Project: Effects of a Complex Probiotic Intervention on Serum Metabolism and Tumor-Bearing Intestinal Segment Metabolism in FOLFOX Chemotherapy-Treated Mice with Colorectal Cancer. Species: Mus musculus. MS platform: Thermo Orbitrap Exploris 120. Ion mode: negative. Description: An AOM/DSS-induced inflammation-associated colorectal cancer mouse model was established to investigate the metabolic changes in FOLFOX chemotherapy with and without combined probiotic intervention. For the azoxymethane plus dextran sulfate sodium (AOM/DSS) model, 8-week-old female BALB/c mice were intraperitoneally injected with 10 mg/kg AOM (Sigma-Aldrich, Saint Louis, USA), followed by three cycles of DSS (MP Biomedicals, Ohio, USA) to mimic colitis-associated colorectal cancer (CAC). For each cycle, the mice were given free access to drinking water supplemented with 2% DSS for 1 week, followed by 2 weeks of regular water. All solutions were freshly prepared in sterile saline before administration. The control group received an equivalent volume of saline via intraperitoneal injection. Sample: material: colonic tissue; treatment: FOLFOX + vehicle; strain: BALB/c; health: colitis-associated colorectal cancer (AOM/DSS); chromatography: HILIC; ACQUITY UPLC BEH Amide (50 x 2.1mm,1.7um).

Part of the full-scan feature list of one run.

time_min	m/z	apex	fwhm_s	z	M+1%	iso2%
1.19	279.011	6.4e5	7	-	-	-
1.19	1016.013	3.9e5	7	-	-	-
1.19	410.652	3.5e5	4	-	-	-
1.19	1053.345	3.3e5	14	-	-	-
1.19	982.008	2.6e5	13	-	-	-
1.19	245.077	2.2e5	3	-	-	-
1.19	1020.769	2.1e5	5	-	-	-
1.19	948.004	1.9e5	13	-	-	-
1.19	297.073	1.7e5	7	-	-	-
1.19	125.994	1.7e5	3	-	-	-
1.19	843.547	1.6e5	5	-	-	-
1.19	261.054	1.4e5	6	-	-	-
1.19	1064.768	1.3e5	5	-	-	-
1.21	243.027	5.2e5	7	-	-	-
1.21	946.006	4.6e5	14	-	-	-
1.21	225.993	4.5e5	7	-	-	-
1.21	245.092	4.4e5	7	-	-	-
1.21	245.042	4.3e5	11	-	-	-
1.21	1051.347	4.2e5	13	-	-	-
1.21	588.215	3.6e5	6	-	-	-
1.21	302.898	3.3e5	5	-	-	-
1.21	228.977	3.2e5	9	-	-	-
1.21	183.015	3.1e5	7	-	-	-
1.21	387.192	2.7e5	7	-	-	-
1.21	1049.350	2.5e5	13	-	-	-
1.21	270.074	2.3e5	3	-	-	-
1.21	1104.019	2.0e5	11	-	-	-
1.21	497.239	1.8e5	5	-	-	-
1.21	1077.021	1.6e5	11	2	94	-
1.21	303.011	1.6e5	10	-	-	-
1.21	1011.263	1.5e5	10	-	-	-
1.21	247.039	1.5e5	10	-	-	-
1.21	928.340	1.4e5	13	-	-	-
1.21	132.886	1.3e5	4	-	-	-
1.22	223.996	1.2e6	7	-	-	-
1.22	172.004	8.6e5	5	-	-	-
1.22	240.019	4.0e5	6	-	-	-
1.22	205.028	3.5e5	6	-	-	-
1.22	277.013	3.3e5	6	-	-	-
1.22	174.001	2.9e5	6	-	-	-
1.22	128.892	2.7e5	8	-	-	-
1.22	289.616	2.6e5	3	-	-	-
1.22	192.989	2.5e5	5	-	-	-
1.22	304.895	2.4e5	6	-	-	-
1.22	198.017	2.3e5	17	-	-	-
1.22	228.027	2.3e5	7	-	-	-
1.22	1033.014	2.2e5	11	-	-	-
1.22	229.008	2.1e5	9	-	-	-
1.22	205.035	2.1e5	7	-	-	-
1.22	193.024	2.0e5	7	-	-	-
1.22	244.022	1.9e5	8	-	-	-
1.22	266.921	1.8e5	3	-	-	-
1.22	156.066	1.5e5	7	-	-	-
1.22	188.035	1.5e5	4	-	-	-
1.22	209.998	1.5e5	6	-	-	-
1.22	268.918	1.4e5	3	-	-	-
1.23	405.203	1.5e6	8	-	-	-
1.23	92.025	1.3e6	6	-	-	-
1.23	259.022	1.2e6	8	-	-	-
1.23	154.036	4.9e5	7	-	-	-
1.23	261.018	4.3e5	7	-	-	-
1.23	208.001	4.2e5	7	-	-	-
1.23	370.230	3.7e5	8	-	-	-
1.23	527.321	2.9e5	5	-	-	-
1.23	199.001	2.9e5	8	-	-	-
1.23	172.024	2.7e5	6	-	-	-
1.23	211.000	2.1e5	7	-	-	-
1.23	945.257	2.1e5	12	-	-	-
1.23	356.074	1.9e5	7	-	-	-
1.23	925.677	1.9e5	9	-	-	-
1.23	802.668	1.8e5	7	-	-	-
1.23	351.216	1.6e5	6	-	-	-
1.23	1055.344	1.6e5	13	-	-	-
1.23	1018.772	1.5e5	6	-	-	-
1.23	697.993	1.5e5	7	-	-	-
1.24	211.108	1.1e6	17	1	13	-
1.24	838.503	3.3e5	14	-	-	-
1.24	294.178	2.1e5	7	-	-	-
1.25	135.041	4.2e5	7	-	-	-
1.25	1052.679	4.1e5	6	-	-	-
1.25	229.064	3.2e5	7	-	-	-
1.25	130.889	2.7e5	18	-	-	-
1.25	329.151	2.5e5	8	-	-	-
1.25	1017.343	2.5e5	13	-	-	-
1.25	1054.675	1.9e5	13	-	-	-
1.25	236.104	1.4e5	9	-	-	-
1.25	159.040	1.3e5	5	-	-	-
1.25	230.023	1.3e5	13	-	-	-
1.26	214.020	3.5e5	13	-	-	-
1.26	1078.016	2.7e5	11	2	79	-
1.26	731.997	2.3e5	10	-	-	-
1.26	1048.686	2.2e5	13	-	-	-
1.26	783.669	2.2e5	13	-	-	-
1.26	317.224	1.9e5	18	-	-	-
1.26	1049.020	1.7e5	5	-	-	-
1.26	1079.515	1.6e5	5	-	-	-
1.26	873.340	1.5e5	5	-	-	-
1.26	917.010	1.5e5	5	-	-	-
1.27	413.162	8.2e5	9	1	23	-
1.27	1016.677	2.3e5	13	-	-	-
1.27	1012.261	2.0e5	4	-	-	-
1.27	1032.349	1.9e5	3	-	-	-
1.27	692.667	1.8e5	5	-	-	-
1.27	835.509	1.6e5	13	-	-	-
1.27	1013.351	1.5e5	12	-	-	-
1.27	977.349	1.5e5	7	-	-	-
1.27	1103.518	1.5e5	4	-	-	-
1.28	837.504	2.7e5	6	-	-	-
1.28	942.513	2.3e5	11	2	139	-
1.28	676.996	1.3e5	5	-	-	-
1.28	1105.518	1.3e5	5	-	-	-
1.29	944.509	3.9e5	13	2	115	-
1.29	946.506	3.1e5	11	-	-	-
1.29	835.341	2.6e5	14	-	-	-
1.29	1033.681	2.3e5	13	-	-	-
1.29	836.505	2.2e5	13	-	-	-
1.31	944.261	1.9e5	11	2	84	-
1.31	1079.014	1.5e5	3	-	-	-
1.31	1051.512	1.5e5	3	-	-	-
1.31	1076.519	1.4e5	5	-	-	-
1.32	197.092	6.9e5	18	-	-	-
1.32	339.208	2.5e5	15	-	-	-
1.32	1010.267	1.9e5	11	-	-	-
1.32	223.976	1.6e5	3	-	-	-
1.32	167.016	1.5e5	9	-	-	-
1.32	1077.517	1.5e5	3	-	-	-
1.33	469.224	7.1e5	3	-	-	-
1.33	263.076	6.1e5	3	-	-	-
1.33	321.093	5.9e5	3	-	-	-
1.33	282.145	1.9e5	30	-	-	-
1.34	221.029	1.4e6	5	-	-	-
1.34	792.528	1.4e6	3	1	47	-
1.34	397.177	1.2e6	3	-	-	-
1.34	311.221	1.2e6	3	1	16	-
1.34	844.560	9.9e5	4	1	50	48
1.34	277.155	9.0e5	3	-	-	-
1.34	103.003	8.6e5	14	-	-	-
1.34	329.189	8.5e5	3	-	-	-
1.34	553.281	7.3e5	3	-	-	-
1.34	818.541	7.1e5	3	1	47	-
1.34	407.200	6.0e5	3	-	-	-
1.34	424.196	6.0e5	5	-	-	-
1.34	248.092	5.7e5	9	-	-	-
1.34	796.542	5.3e5	3	1	51	-
1.34	406.206	4.3e5	3	-	-	-
1.34	288.921	3.9e5	3	-	-	-
1.34	552.270	3.9e5	6	-	-	-
1.34	286.924	3.9e5	3	-	-	-
1.34	300.073	3.6e5	10	-	-	-
1.34	577.300	3.5e5	2	-	-	-
1.34	163.840	3.3e5	15	-	-	-
1.34	441.239	3.0e5	6	-	-	-
1.34	197.012	3.0e5	3	-	-	-
1.34	257.067	2.4e5	2	-	-	-
1.34	507.116	2.4e5	3	-	-	-
1.34	262.069	2.2e5	8	-	-	-
1.34	323.100	2.2e5	11	-	-	-
1.34	192.022	2.1e5	8	-	-	-
1.34	164.839	1.6e5	8	-	-	-
1.35	119.976	1.4e6	12	-	-	-
1.35	306.057	1.2e6	4	-	-	-
1.35	498.288	1.2e6	10	-	-	-
1.35	208.028	1.2e6	3	-	-	-
1.35	189.003	1.1e6	10	-	-	-
1.35	353.232	1.0e6	4	1	23	-
1.35	147.029	1.0e6	29	-	-	-
1.35	440.209	8.9e5	3	-	-	-
1.35	820.560	8.2e5	3	1	65	-
1.35	722.510	7.7e5	21	1	54	-
1.35	528.268	7.6e5	5	-	-	-
1.35	766.537	7.1e5	18	1	49	63
1.35	750.541	6.7e5	28	-	-	-
1.35	612.283	5.5e5	3	-	-	-
1.35	746.510	5.4e5	13	1	41	-
1.35	748.525	5.3e5	17	1	60	-
1.35	464.209	5.3e5	3	-	-	-
1.35	75.008	5.1e5	38	-	-	-
1.35	817.533	4.8e5	4	-	-	-
1.35	166.013	3.8e5	5	-	-	-
1.35	782.211	3.8e5	4	-	-	-
1.35	261.054	3.0e5	4	-	-	-
1.35	712.265	3.0e5	5	-	-	-
1.35	248.034	2.9e5	3	-	-	-
1.35	324.038	2.9e5	4	-	-	-
1.35	432.221	2.8e5	4	-	-	-
1.35	762.504	2.8e5	19	-	-	-
1.35	218.081	2.8e5	3	-	-	-
1.35	276.028	2.8e5	17	-	-	-
1.35	182.929	2.6e5	13	-	-	-
1.35	843.548	2.6e5	9	-	-	-
1.35	740.520	2.1e5	18	-	-	-
1.35	216.017	1.9e5	3	-	-	-
1.35	201.034	1.8e5	6	-	-	-
1.35	166.062	1.7e5	21	-	-	-
1.36	117.055	1.2e6	3	-	-	-
1.36	190.035	1.1e6	29	-	-	-
1.36	79.957	9.0e5	35	-	-	-
1.36	224.067	7.0e5	22	-	-	-
1.36	135.970	5.8e5	23	-	-	-
1.36	128.035	5.5e5	36	-	-	-
1.36	199.037	5.1e5	5	-	-	-
1.36	161.008	4.3e5	11	-	-	-
1.36	696.327	4.2e5	5	-	-	-
1.36	111.947	4.0e5	38	-	-	-
1.36	724.254	2.5e5	3	-	-	-
1.36	646.174	2.3e5	3	-	-	-
1.36	766.238	2.3e5	3	-	-	-
1.36	367.044	2.3e5	3	-	-	-
1.36	607.278	2.3e5	7	-	-	-
1.36	315.001	2.2e5	9	-	-	-
1.36	105.019	1.5e5	11	-	-	-
1.36	179.038	1.4e5	5	-	-	-
1.36	648.172	1.4e5	3	-	-	-
1.37	496.094	1.0e6	4	-	-	-
1.37	515.244	8.6e5	3	-	-	-
1.37	650.320	7.1e5	4	1	44	-
1.37	758.351	6.7e5	5	1	37	-
1.37	623.301	5.8e5	5	1	35	-
1.37	616.236	4.1e5	5	-	-	-
1.37	933.515	4.0e5	3	-	-	-
1.37	96.969	3.1e5	15	-	-	-
1.37	137.891	2.7e5	17	-	-	-
1.37	681.308	1.6e5	5	-	-	-
1.38	704.293	1.6e6	4	1	33	-
1.38	1093.533	9.9e5	3	1	66	39
1.38	253.092	9.1e5	8	-	-	-
1.38	1074.629	9.1e5	4	1	52	31
1.38	135.894	8.1e5	16	-	-	-
1.38	247.543	7.2e5	3	-	-	-
1.38	137.986	6.7e5	18	-	-	-
1.38	706.306	6.4e5	4	1	43	-
1.38	128.572	6.3e5	5	-	-	-
1.38	114.398	6.2e5	3	-	-	-
1.38	206.081	5.7e5	4	-	-	-
1.38	638.264	5.6e5	3	-	-	-
1.38	137.024	4.5e5	7	-	-	-
1.38	132.900	4.2e5	16	-	-	-
1.38	114.509	3.7e5	3	-	-	-
1.38	986.529	3.4e5	4	1	41	-
1.38	815.327	3.3e5	6	-	-	-
1.38	667.291	2.1e5	3	-	-	-
1.38	194.056	1.9e5	26	-	-	-
1.38	211.000	1.8e5	21	-	-	-
1.38	601.259	1.8e5	3	-	-	-
1.38	128.822	1.4e5	3	-	-	-
1.39	600.226	1.5e6	6	1	29	15
1.39	592.223	1.4e6	5	1	29	-
1.39	616.200	1.3e6	6	1	35	22
1.39	1065.512	1.1e6	4	1	61	-
1.39	129.055	7.9e5	22	-	-	-
1.39	614.206	7.9e5	5	-	-	-
1.39	1091.518	5.2e5	4	1	65	-
1.39	499.292	4.2e5	8	-	-	-
1.39	98.020	3.9e5	4	-	-	-
1.39	84.009	3.3e5	29	-	-	-
1.39	114.174	3.1e5	3	-	-	-
1.39	296.605	3.0e5	5	-	-	-
1.39	195.032	2.3e5	13	-	-	-
1.39	287.054	2.2e5	6	-	-	-
1.39	180.077	2.2e5	21	-	-	-
1.39	163.039	2.1e5	20	-	-	-
1.39	153.868	1.9e5	26	-	-	-
1.39	526.246	1.5e5	6	-	-	-
1.39	328.235	1.5e5	7	-	-	-
1.40	1049.537	1.4e6	5	1	61	-
1.40	1047.522	5.3e5	4	1	44	-
1.40	702.278	4.5e5	5	-	-	-
1.40	724.321	3.8e5	3	-	-	-
1.40	1072.613	3.0e5	5	1	63	-
1.40	124.971	2.1e5	11	-	-	-
1.40	137.010	1.9e5	24	-	-	-
1.40	589.336	1.7e5	5	-	-	-
1.40	206.020	1.6e5	26	-	-	-
1.40	813.312	1.3e5	4	-	-	-
1.41	251.077	1.5e6	7	-	-	-
1.41	438.193	1.4e6	7	1	27	-
1.41	1063.497	4.1e5	3	-	-	-
1.41	594.269	3.6e5	3	-	-	-
1.41	630.177	3.1e5	5	-	-	-
1.41	189.112	2.2e5	3	-	-	-
1.41	610.242	1.9e5	3	-	-	-
1.41	128.068	1.6e5	3	-	-	-
1.41	122.024	1.3e5	18	-	-	-
1.43	597.244	9.2e5	4	1	29	-
1.43	613.218	9.0e5	3	-	-	-
1.43	530.277	6.0e5	4	-	-	-
1.43	644.158	2.9e5	3	-	-	-
1.43	709.321	2.7e5	3	-	-	-
1.43	628.183	2.5e5	3	-	-	-
1.43	637.392	1.8e5	3	-	-	-
1.43	847.577	1.7e5	9	-	-	-
1.43	413.055	1.6e5	9	-	-	-
1.43	544.257	1.3e5	5	-	-	-
1.44	112.985	1.0e6	29	-	-	-
1.44	670.311	8.6e5	3	1	34	-
1.44	711.337	4.1e5	3	-	-	-
1.44	392.194	2.1e5	5	-	-	-
1.45	116.928	1.7e6	28	-	-	-
1.45	579.388	1.2e6	5	1	40	-
1.45	255.018	5.9e5	30	-	-	-
1.45	568.210	5.4e5	4	-	-	-
1.45	584.183	4.1e5	4	-	-	-
1.45	629.284	3.0e5	5	-	-	-
1.45	140.010	2.4e5	5	-	-	-
1.45	356.217	2.3e5	5	-	-	-
1.45	118.969	2.1e5	15	-	-	-
1.45	255.079	2.1e5	14	-	-	-
1.45	82.954	1.8e5	27	-	-	-
1.45	240.019	1.6e5	4	-	-	-
1.45	611.202	1.3e5	3	-	-	-
1.46	288.609	9.8e5	5	2	54	-
1.46	314.054	9.2e5	4	1	20	-
1.46	164.021	8.8e5	4	-	-	-
1.46	188.035	7.5e5	5	-	-	-
1.46	195.010	6.9e5	5	-	-	-
1.46	220.031	6.5e5	5	-	-	-
1.46	116.972	5.3e5	22	-	-	-
1.46	259.042	5.2e5	5	-	-	-
1.46	210.043	4.9e5	4	-	-	-
1.46	158.033	3.2e5	5	-	-	-
1.46	357.997	3.0e5	5	-	-	-
1.46	165.019	3.0e5	12	-	-	-
1.46	245.012	2.5e5	3	-	-	-
1.46	103.030	2.0e5	3	-	-	-
1.46	373.970	2.0e5	4	-	-	-
1.46	144.045	2.0e5	9	-	-	-
1.46	146.024	2.0e5	26	-	-	-
1.46	171.888	1.4e5	5	-	-	-
1.47	576.228	1.2e6	6	1	31	-
1.47	97.004	7.2e5	7	-	-	-
1.47	114.030	7.1e5	5	-	-	-
1.47	339.057	5.8e5	5	-	-	-
1.47	598.210	4.7e5	5	1	33	-
1.47	614.183	4.7e5	4	-	-	-
1.47	734.272	3.4e5	4	-	-	-
1.47	214.995	3.0e5	6	-	-	-
1.47	117.928	2.3e5	26	-	-	-
1.47	286.603	1.5e5	9	-	-	-
1.47	239.039	1.4e5	4	-	-	-
1.47	621.286	1.3e5	4	-	-	-
1.48	672.327	1.1e6	7	1	32	11
1.48	237.054	8.5e5	5	-	-	-
1.48	135.920	6.5e5	9	-	-	-
1.48	121.944	4.1e5	9	-	-	-
1.48	156.004	3.5e5	29	-	-	-
1.48	366.632	1.9e5	3	-	-	-
1.48	164.057	1.7e5	5	-	-	-
1.48	315.137	1.6e5	3	-	-	-
1.48	98.031	1.4e5	3	-	-	-
1.48	278.050	1.3e5	3	-	-	-
1.49	119.946	1.2e6	17	-	-	-
1.49	181.050	9.3e5	5	-	-	-
1.49	137.917	2.3e5	15	-	-	-
1.49	256.019	1.7e5	11	-	-	-
1.50	577.372	1.2e6	5	1	36	-
1.50	209.948	6.3e5	14	-	-	-
1.50	640.368	4.9e5	4	1	37	-
1.50	192.066	4.5e5	5	-	-	-
1.50	404.209	3.6e5	7	-	-	-
1.50	613.348	2.5e5	12	-	-	-
1.50	270.074	2.1e5	10	-	-	-
1.50	840.574	1.9e5	14	-	-	-
1.50	284.124	1.6e5	4	-	-	-
1.50	227.103	1.3e5	5	-	-	-
1.51	162.041	3.2e5	7	-	-	-
1.51	234.097	3.1e5	7	-	-	-
1.51	371.242	2.0e5	5	-	-	-
1.51	193.071	2.0e5	7	-	-	-
1.51	868.607	1.8e5	15	-	-	-
1.51	176.980	1.6e5	23	-	-	-
1.51	241.046	1.3e5	12	-	-	-
1.53	816.573	2.9e5	15	1	67	-
1.53	101.034	2.4e5	21	-	-	-
1.53	648.172	2.3e5	8	-	-	-
1.53	842.591	1.5e5	13	-	-	-
1.54	485.090	8.8e5	20	-	-	-
1.54	243.170	8.0e5	8	-	-	-
1.54	98.020	5.6e5	13	-	-	-
1.54	470.275	5.2e5	8	1	35	-
1.54	414.194	3.9e5	6	-	-	-
1.54	305.054	3.4e5	7	-	-	-
1.54	213.087	2.8e5	34	-	-	-
1.54	103.030	2.7e5	6	-	-	-
1.54	630.199	2.1e5	4	-	-	-
1.54	192.033	2.0e5	5	-	-	-
1.54	640.306	1.8e5	4	-	-	-
1.54	768.536	1.5e5	9	-	-	-
1.54	675.189	1.5e5	3	-	-	-
1.54	632.196	1.5e5	3	-	-	-
1.54	147.011	1.4e5	15	-	-	-
1.54	74.024	1.4e5	5	-	-	-
1.54	1028.561	1.3e5	3	-	-	-
1.54	242.996	1.3e5	4	-	-	-
1.55	1051.554	1.5e6	4	1	67	27
1.55	590.212	1.4e6	6	1	33	-
1.55	102.031	1.4e6	26	-	-	-
1.55	410.150	1.3e6	5	1	23	35
1.55	443.255	1.3e6	9	1	26	34
1.55	1067.528	1.1e6	4	1	68	36
1.55	374.174	9.6e5	6	1	24	-
